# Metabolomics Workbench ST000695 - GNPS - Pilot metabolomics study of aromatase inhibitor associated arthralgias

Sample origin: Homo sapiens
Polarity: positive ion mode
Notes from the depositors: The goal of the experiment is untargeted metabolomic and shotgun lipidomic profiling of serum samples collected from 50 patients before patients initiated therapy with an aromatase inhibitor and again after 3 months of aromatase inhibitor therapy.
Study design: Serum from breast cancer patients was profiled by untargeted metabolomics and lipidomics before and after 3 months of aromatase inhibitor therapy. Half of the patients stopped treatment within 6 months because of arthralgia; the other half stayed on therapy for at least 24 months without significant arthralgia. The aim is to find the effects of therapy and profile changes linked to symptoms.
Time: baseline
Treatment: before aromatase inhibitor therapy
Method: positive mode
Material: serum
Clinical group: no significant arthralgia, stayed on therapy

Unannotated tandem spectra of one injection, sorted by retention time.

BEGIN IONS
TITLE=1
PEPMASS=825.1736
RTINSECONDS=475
184.075 81
652.594 21
653.591 6
776.588 18
777.569 10
777.592 13
813.682 100
814.616 7
814.683 100
820.148 7
825.162 43
END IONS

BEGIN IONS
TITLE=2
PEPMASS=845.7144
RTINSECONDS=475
184.073 19
787.665 100
845.716 14
END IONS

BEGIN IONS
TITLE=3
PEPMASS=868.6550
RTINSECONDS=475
184.074 10
810.595 100
868.662 37
END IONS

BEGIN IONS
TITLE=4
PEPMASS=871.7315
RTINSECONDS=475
184.073 15
813.681 100
871.733 13
END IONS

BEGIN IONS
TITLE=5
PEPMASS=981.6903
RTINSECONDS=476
184.073 12
787.667 100
981.688 25
END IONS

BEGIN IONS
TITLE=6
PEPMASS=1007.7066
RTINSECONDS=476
184.073 12
813.682 100
1007.706 21
END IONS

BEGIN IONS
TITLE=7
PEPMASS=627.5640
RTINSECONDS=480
59.063 34
195.036 3
312.269 1
354.269 3
356.281 2
356.294 5
382.314 2
384.307 2
410.318 3
521.460 2
522.460 4
545.312 2
592.529 7
609.595 5
627.560 100
END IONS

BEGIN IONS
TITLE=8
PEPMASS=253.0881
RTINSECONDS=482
59.063 38
116.968 56
134.979 4
195.036 100
253.089 13
END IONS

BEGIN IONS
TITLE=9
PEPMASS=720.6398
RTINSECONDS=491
100.112 22
184.073 18
573.568 7
579.533 59
603.572 5
603.585 3
603.607 4
616.196 3
660.475 8
660.509 4
685.461 5
720.639 100
END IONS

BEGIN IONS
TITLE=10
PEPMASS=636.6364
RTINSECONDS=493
59.062 11
262.250 1
339.298 8
601.500 7
601.521 18
618.595 2
618.616 15
619.529 3
636.635 100
END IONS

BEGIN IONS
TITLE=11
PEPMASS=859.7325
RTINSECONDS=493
184.073 16
801.681 100
859.728 15
END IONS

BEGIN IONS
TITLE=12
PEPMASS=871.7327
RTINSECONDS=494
184.072 13
813.678 100
871.732 9
END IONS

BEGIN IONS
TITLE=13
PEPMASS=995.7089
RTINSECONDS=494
184.073 12
801.677 100
995.707 21
END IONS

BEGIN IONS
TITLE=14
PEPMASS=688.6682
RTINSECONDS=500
59.063 12
135.115 1
229.193 3
295.248 5
341.303 17
367.317 1
387.298 4
630.609 3
653.544 25
671.547 10
688.669 100
END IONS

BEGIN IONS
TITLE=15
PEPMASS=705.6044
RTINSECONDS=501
59.063 100
125.004 7
184.074 81
185.076 9
186.076 12
195.042 6
262.252 7
334.266 20
660.616 22
670.558 17
688.541 67
703.437 6
END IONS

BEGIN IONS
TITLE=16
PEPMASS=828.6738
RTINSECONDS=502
184.073 100
185.075 13
195.036 14
264.268 8
618.619 5
630.613 21
648.629 26
810.678 68
END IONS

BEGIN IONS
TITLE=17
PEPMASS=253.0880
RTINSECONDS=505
59.063 42
116.968 62
134.978 5
195.036 100
253.091 11
END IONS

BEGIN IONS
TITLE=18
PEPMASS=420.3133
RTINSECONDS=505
59.063 26
111.005 20
129.018 99
139.000 25
139.014 15
157.009 37
171.140 34
185.083 88
213.078 25
259.155 27
264.266 21
269.133 21
273.108 28
313.010 60
325.041 100
329.162 39
355.088 32
361.206 8
367.322 16
385.340 34
385.362 25
403.235 69
403.327 60
411.311 39
END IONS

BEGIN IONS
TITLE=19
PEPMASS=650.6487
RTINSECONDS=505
59.063 10
262.255 3
264.270 12
282.279 3
615.508 3
632.621 67
632.659 7
650.644 100
END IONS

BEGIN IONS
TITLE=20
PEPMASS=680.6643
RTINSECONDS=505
59.062 5
439.203 9
495.262 23
511.231 5
512.239 4
551.330 29
607.391 38
617.612 11
662.640 6
663.451 100
680.662 39
END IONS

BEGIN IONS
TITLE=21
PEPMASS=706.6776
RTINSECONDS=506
59.063 12
86.099 1
184.075 4
512.430 10
512.459 2
706.675 100
END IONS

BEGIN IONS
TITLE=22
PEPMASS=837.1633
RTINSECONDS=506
184.074 16
652.618 4
653.577 5
653.596 9
653.620 7
654.615 54
654.671 7
776.584 7
777.531 7
777.592 17
777.615 18
778.605 100
835.659 42
837.164 63
END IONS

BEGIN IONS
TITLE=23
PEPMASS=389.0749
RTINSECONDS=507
116.968 24
195.036 100
371.053 19
END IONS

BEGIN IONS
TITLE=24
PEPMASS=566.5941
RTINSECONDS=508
59.064 20
264.277 3
371.049 15
372.055 10
476.312 10
549.521 11
549.545 5
550.633 49
566.593 100
END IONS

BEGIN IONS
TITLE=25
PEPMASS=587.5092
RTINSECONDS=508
59.063 100
195.028 18
370.365 37
552.506 59
END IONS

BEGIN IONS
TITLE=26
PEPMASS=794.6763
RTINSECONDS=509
86.099 1
184.072 13
264.259 1
264.270 1
614.613 6
632.617 5
735.441 3
736.568 1
759.648 1
794.677 100
END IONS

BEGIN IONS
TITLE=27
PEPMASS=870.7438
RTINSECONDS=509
184.071 21
185.072 4
632.636 7
794.689 14
810.665 6
812.617 89
812.686 8
816.720 6
837.669 5
870.744 100
END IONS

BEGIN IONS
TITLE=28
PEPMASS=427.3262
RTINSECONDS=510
162.950 8
180.959 1
184.065 2
222.023 1
232.988 7
240.032 6
264.266 6
324.339 6
344.979 2
410.283 3
410.373 2
418.323 25
427.326 100
END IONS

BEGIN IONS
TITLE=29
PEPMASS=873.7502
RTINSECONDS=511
184.073 14
815.696 100
873.750 15
END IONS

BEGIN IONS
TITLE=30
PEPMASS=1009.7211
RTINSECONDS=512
184.073 11
815.697 100
1009.725 22
END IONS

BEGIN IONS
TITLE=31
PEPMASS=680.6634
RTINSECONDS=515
59.063 14
263.236 1
381.299 1
383.313 10
407.316 15
409.335 2
495.264 5
521.454 1
551.327 5
575.502 15
604.603 4
607.390 7
622.604 2
663.451 21
680.663 100
END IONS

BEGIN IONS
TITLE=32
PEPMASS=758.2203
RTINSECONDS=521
73.048 1
147.064 1
149.045 1
184.073 9
207.030 1
221.084 4
267.001 1
281.049 13
295.101 1
299.062 2
326.965 2
341.016 6
355.071 5
359.024 1
400.976 1
415.037 5
429.089 7
489.051 1
503.105 11
563.063 1
755.786 1
755.858 1
758.217 100
END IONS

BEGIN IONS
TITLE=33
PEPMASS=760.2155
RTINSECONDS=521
147.065 1
184.072 18
185.076 1
221.084 2
281.053 5
282.052 3
283.046 3
301.059 2
341.017 3
342.022 2
343.016 3
355.066 4
356.075 2
357.070 2
361.019 1
371.051 1
372.050 2
415.036 1
417.033 2
429.066 1
429.087 3
430.082 2
431.073 1
431.093 3
491.069 1
503.102 4
504.115 3
505.095 4
505.117 3
566.091 1
757.834 1
760.215 100
END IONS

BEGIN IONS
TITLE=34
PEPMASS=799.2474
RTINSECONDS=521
59.063 6
184.072 14
217.018 33
393.040 3
411.044 62
587.044 5
587.068 3
605.075 24
740.475 3
760.597 3
780.603 5
781.550 3
782.562 4
799.242 100
END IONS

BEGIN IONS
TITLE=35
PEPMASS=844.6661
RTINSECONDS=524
184.075 50
185.082 5
195.036 100
545.413 7
575.491 6
658.603 7
682.664 10
785.552 5
786.595 71
827.630 5
837.662 13
837.681 16
837.710 6
END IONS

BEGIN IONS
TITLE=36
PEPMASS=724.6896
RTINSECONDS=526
59.064 10
221.226 6
265.277 3
369.351 57
369.386 4
603.028 3
619.620 14
619.630 3
625.622 17
637.633 11
689.602 14
707.602 8
707.637 6
724.687 100
END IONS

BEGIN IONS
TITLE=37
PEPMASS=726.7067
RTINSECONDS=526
59.062 16
425.333 5
495.435 8
543.504 8
579.534 6
638.643 3
667.484 18
668.608 29
685.433 17
709.602 31
726.703 100
END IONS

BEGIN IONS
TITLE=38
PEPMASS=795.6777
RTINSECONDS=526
59.064 17
184.073 36
185.076 10
495.402 14
496.412 10
521.418 30
522.428 30
578.494 15
612.555 30
658.627 6
700.264 20
734.577 54
735.597 100
736.561 8
END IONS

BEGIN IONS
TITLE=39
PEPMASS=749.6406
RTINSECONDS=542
59.063 11
264.267 18
282.283 4
614.626 6
632.629 87
650.643 32
749.635 100
END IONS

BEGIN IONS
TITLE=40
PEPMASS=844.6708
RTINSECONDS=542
116.968 2
184.073 8
195.036 46
632.626 2
786.596 19
844.671 100
END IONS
